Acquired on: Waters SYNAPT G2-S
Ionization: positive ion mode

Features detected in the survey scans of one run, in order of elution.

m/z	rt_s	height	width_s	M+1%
115.940	303	1.5e2	25	-
368.834	303	1.3e2	40	-
102.013	307	7.0e2	68	-
214.918	307	5.7e2	112	-
206.948	307	4.3e2	72	-
230.890	307	2.8e2	72	-
105.962	307	2.8e2	48	-
459.568	307	2.6e2	48	-
251.896	307	2.5e2	31	-
192.922	307	2.5e2	35	-
405.246	307	1.9e2	28	-
235.870	307	1.5e2	36	-
134.009	311	1.4e3	15	-
209.943	311	7.6e2	64	-
179.994	311	2.8e2	41	-
348.886	311	2.7e2	44	-
144.992	311	2.7e2	160	-
212.881	311	1.8e2	49	-
190.953	311	1.5e2	48	-
311.836	311	1.5e2	48	-
178.035	315	1.4e3	15	-
172.977	315	8.9e2	200	-
263.905	315	3.1e2	53	-
119.089	315	2.7e2	33	-
124.087	315	2.6e2	84	-
178.124	315	2.6e2	40	-
185.886	315	2.5e2	79	-
169.914	315	1.9e2	72	-
141.072	315	1.8e2	28	-
783.276	315	1.6e2	23	-
223.907	318	9.2e2	69	-
287.919	318	5.4e2	64	-
250.955	318	4.8e2	44	-
297.874	318	3.4e2	31	-
149.954	318	2.5e2	33	-
329.846	318	2.5e2	44	-
128.971	318	2.5e2	48	-
199.183	318	2.0e2	33	-
392.816	318	1.7e2	33	-
185.891	318	1.4e2	36	-
290.858	323	1.6e3	228	-
193.917	323	7.6e2	163	-
222.959	323	7.0e2	120	-
301.075	323	6.2e2	76	-
158.118	323	3.4e2	49	-
275.892	323	3.2e2	35	-
251.906	323	3.0e2	44	-
219.932	323	2.8e2	36	-
100.510	323	2.8e2	48	-
126.960	323	2.5e2	25	-
273.856	323	2.3e2	61	-
174.938	323	2.2e2	64	-
363.864	323	1.8e2	25	-
156.966	323	1.6e2	23	-
142.989	323	1.4e2	36	-
124.956	326	7.0e2	36	-
237.936	326	5.0e2	84	-
193.948	326	2.8e2	84	-
101.958	326	2.6e2	48	-
125.973	326	2.5e2	97	-
218.868	326	2.3e2	56	-
414.267	331	8.4e2	28	-
201.887	331	6.3e2	40	-
192.927	331	5.3e2	40	-
197.908	331	4.8e2	76	-
243.885	331	3.8e2	140	-
173.931	331	3.4e2	109	-
152.923	331	3.0e2	28	-
288.863	331	2.7e2	64	-
255.878	331	2.6e2	28	-
144.982	331	2.0e2	81	-
144.102	335	9.5e2	48	-
135.992	335	5.6e2	104	-
262.858	335	4.7e2	51	-
310.936	335	3.2e2	71	-
169.932	335	2.9e2	180	-
296.907	335	2.7e2	49	-
189.945	335	2.3e2	31	-
367.828	339	3.7e2	140	-
313.882	339	3.0e2	48	-
220.927	339	2.3e2	36	-
209.928	343	1.5e3	241	-
777.401	343	1.1e3	28	-
720.031	343	1.0e3	33	-
196.912	343	9.1e2	236	-
783.791	343	5.5e2	25	-
777.197	343	4.4e2	28	-
790.195	343	4.3e2	25	-
196.886	343	4.0e2	48	-
714.693	346	1.6e3	28	-
648.004	346	1.5e3	25	83
289.141	346	1.0e3	15	-
331.208	346	1.0e3	20	-
658.496	346	7.6e2	20	-
653.329	346	6.4e2	20	-
279.865	346	4.8e2	15	-
771.788	346	4.2e2	41	-
133.912	346	3.3e2	36	-
725.525	351	1.6e3	13	-
725.513	351	8.0e2	25	-
215.125	351	6.5e2	20	-
199.180	351	6.3e2	32	-
458.900	351	6.0e2	36	-
648.183	351	5.0e2	23	-
647.665	351	4.7e2	20	-
141.984	355	1.5e3	269	-
613.175	355	1.3e3	20	-
391.209	355	5.6e2	23	-
140.994	355	4.6e2	20	-
301.162	355	4.3e2	17	-
222.146	363	1.3e3	17	-
741.576	368	1.1e3	33	-
782.785	371	1.5e3	37	-
825.411	371	1.5e3	33	-
158.962	388	1.1e3	50	-
781.552	388	9.7e2	25	-
117.935	392	1.1e3	53	-
191.940	392	1.1e3	54	-
245.894	392	9.0e2	37	-
715.362	397	1.2e3	37	-
151.923	397	1.1e3	46	-
236.938	397	8.7e2	54	-
847.509	401	1.4e3	29	-
141.959	404	1.1e3	54	-
748.502	409	1.6e3	65	-
748.366	409	1.4e3	45	-
813.676	409	1.1e3	50	-
140.068	417	1.6e3	66	-
748.126	421	1.4e3	58	-
812.139	421	1.2e3	33	-
167.917	421	1.2e3	45	-
811.029	426	9.0e2	41	-
159.117	426	8.9e2	46	-
118.065	429	1.2e3	29	-
184.886	429	1.1e3	90	-
335.183	429	7.6e2	37	-
289.141	433	1.6e3	41	-
810.576	433	9.9e2	41	-
349.197	433	7.8e2	36	-
458.901	438	7.5e2	53	-
263.160	438	7.3e2	29	-
119.086	441	8.8e2	41	-
103.956	450	8.6e2	44	-
319.187	450	8.3e2	58	-
215.126	455	1.3e3	51	-
748.625	458	1.3e3	46	-
674.914	458	9.5e2	29	-
422.761	458	7.9e2	34	-
133.064	462	1.4e3	63	-
715.031	462	1.3e3	92	-
715.206	462	1.2e3	49	-
279.093	462	9.5e2	66	-
756.546	467	1.3e3	24	-
357.202	467	7.7e2	21	-
145.102	470	4.7e2	33	-
720.191	475	6.8e2	29	-
220.113	475	5.3e2	41	-
117.960	479	1.6e3	111	-
126.960	487	1.2e3	83	-
335.219	491	1.6e3	41	-
625.376	491	1.3e3	21	-
245.153	496	1.6e3	42	-
274.176	505	1.6e3	42	-
762.076	625	1.7e3	41	-
788.685	625	1.6e3	29	-
788.532	625	1.5e3	17	-
750.888	628	1.6e3	29	-
690.248	633	1.5e3	50	-
767.889	640	1.7e3	29	-
761.994	657	1.4e3	37	-
673.425	662	1.6e3	49	-
837.725	662	1.6e3	29	-
786.910	662	1.4e3	37	-
727.278	666	1.5e3	25	-
738.293	666	1.4e3	41	-
791.089	666	1.2e3	24	-
744.650	669	1.7e3	41	-
739.973	669	1.6e3	20	-
716.448	674	1.6e3	90	-
731.072	674	1.6e3	17	-
755.488	674	1.6e3	37	-
743.671	674	1.4e3	32	-
760.311	674	1.1e3	42	-
680.415	678	1.4e3	24	-
726.653	678	1.3e3	29	-
726.856	678	1.2e3	29	-
793.701	678	1.2e3	24	-
712.268	678	1.1e3	29	-
831.724	678	1.1e3	34	-
758.671	683	1.7e3	46	-
849.528	683	1.3e3	49	-
649.420	683	1.3e3	37	-
704.457	683	1.2e3	45	-
171.149	686	1.5e3	119	-
699.271	691	1.4e3	24	-
740.471	691	1.4e3	41	-
843.530	691	1.3e3	61	-
279.093	691	1.2e3	86	-
715.445	691	9.4e2	29	-
705.458	695	1.6e3	29	-
